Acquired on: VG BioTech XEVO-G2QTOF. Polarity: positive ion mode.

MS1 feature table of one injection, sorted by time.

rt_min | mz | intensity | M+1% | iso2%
10.50 | 101.072 | 2.9e2 | - | -
10.50 | 115.965 | 1.2e2 | - | -
10.50 | 130.050 | 3.0e2 | - | -
10.50 | 190.957 | 2.0e2 | - | -
10.50 | 286.908 | 1.5e2 | - | -
10.50 | 149.027 | 1.4e2 | - | -
10.50 | 158.986 | 1.3e2 | - | -
10.51 | 223.988 | 4.4e2 | - | -
10.51 | 297.241 | 2.1e2 | - | -
10.52 | 267.271 | 2.7e2 | - | -
10.52 | 281.247 | 1.4e2 | - | -
10.52 | 267.264 | 2.5e2 | - | -
10.52 | 186.982 | 3.3e2 | - | -
10.52 | 116.069 | 1.3e2 | - | -
10.53 | 284.909 | 3.0e2 | - | -
10.53 | 284.266 | 2.5e2 | - | -
10.53 | 255.239 | 1.4e2 | - | -
10.53 | 112.518 | 3.9e2 | - | -
10.53 | 91.502 | 3.0e2 | - | -
10.54 | 182.960 | 2.3e2 | - | -
10.54 | 171.145 | 1.9e2 | - | -
10.54 | 354.401 | 1.6e2 | - | -
10.54 | 165.983 | 1.6e2 | - | -
10.54 | 279.228 | 1.3e2 | - | -
10.55 | 111.518 | 2.6e2 | - | -
10.56 | 160.981 | 1.6e2 | - | -
10.56 | 102.129 | 1.3e2 | - | -
10.56 | 109.522 | 1.6e2 | - | -
10.56 | 163.038 | 4.4e2 | - | -
10.56 | 255.231 | 3.4e2 | - | -
10.56 | 186.977 | 2.1e2 | - | -
10.56 | 190.956 | 2.0e2 | - | -
10.57 | 173.130 | 2.0e2 | - | -
10.57 | 165.986 | 1.3e2 | - | -
10.57 | 85.076 | 2.1e2 | - | -
10.57 | 140.993 | 1.9e2 | - | -
10.57 | 195.993 | 1.4e2 | - | -
10.58 | 178.989 | 2.2e2 | - | -
10.58 | 149.022 | 1.3e2 | - | -
10.58 | 110.019 | 2.4e2 | - | -
10.58 | 224.161 | 2.1e2 | - | -
10.58 | 163.036 | 3.0e2 | - | -
10.58 | 182.963 | 1.8e2 | - | -
10.59 | 256.913 | 1.4e2 | - | -
10.59 | 255.222 | 1.2e2 | - | -
10.59 | 284.267 | 2.2e2 | - | -
10.59 | 142.990 | 1.8e2 | - | -
10.60 | 188.957 | 1.8e2 | - | -
10.60 | 286.909 | 1.4e2 | - | -
10.60 | 106.087 | 1.6e2 | - | -
10.60 | 187.981 | 1.4e2 | - | -
10.60 | 355.101 | 1.3e2 | - | -
10.60 | 147.935 | 1.3e2 | - | -
10.61 | 163.043 | 1.8e2 | - | -
10.61 | 279.231 | 1.3e2 | - | -
10.62 | 224.163 | 2.5e2 | - | -
10.62 | 286.904 | 2.0e2 | - | -
10.62 | 284.274 | 1.6e2 | - | -
10.63 | 195.993 | 1.6e2 | - | -
10.63 | 148.057 | 1.4e2 | - | -
10.63 | 281.243 | 1.4e2 | - | -
10.63 | 171.155 | 1.4e2 | - | -
10.64 | 190.958 | 1.9e2 | - | -
10.64 | 149.930 | 1.9e2 | - | -
10.64 | 142.123 | 1.4e2 | - | -
10.67 | 147.930 | 2.2e2 | - | -
10.67 | 102.127 | 1.5e2 | - | -
10.67 | 85.077 | 2.0e2 | - | -
10.68 | 281.248 | 1.8e2 | - | -
10.69 | 182.962 | 2.6e2 | - | -
10.69 | 140.995 | 2.3e2 | - | -
10.69 | 91.506 | 2.2e2 | - | -
10.69 | 110.020 | 1.8e2 | - | -
10.69 | 149.933 | 1.6e2 | - | -
10.69 | 195.993 | 1.6e2 | - | -
10.70 | 267.278 | 1.4e2 | - | -
10.71 | 182.964 | 1.7e2 | - | -
10.71 | 158.985 | 1.4e2 | - | -
10.71 | 284.910 | 3.1e2 | - | -
10.71 | 188.958 | 2.6e2 | - | -
10.71 | 142.988 | 1.6e2 | - | -
10.71 | 174.957 | 1.3e2 | - | -
10.72 | 131.537 | 3.0e2 | - | -
10.72 | 113.018 | 4.9e2 | - | -
10.72 | 190.956 | 2.0e2 | - | -
10.73 | 141.982 | 4.1e2 | - | -
10.73 | 149.927 | 1.2e2 | - | -
10.73 | 224.164 | 3.4e2 | - | -
10.73 | 223.988 | 2.1e2 | - | -
10.74 | 91.504 | 2.4e2 | - | -
10.74 | 113.017 | 4.5e2 | - | -
10.74 | 267.266 | 4.0e2 | - | -
10.74 | 354.413 | 1.7e2 | - | -
10.74 | 147.928 | 1.6e2 | - | -
10.74 | 160.981 | 1.4e2 | - | -
10.75 | 156.990 | 2.3e2 | - | -
10.75 | 265.251 | 1.4e2 | - | -
10.75 | 91.007 | 1.3e2 | - | -
10.75 | 112.518 | 3.9e2 | - | -
10.75 | 140.992 | 1.8e2 | - | -
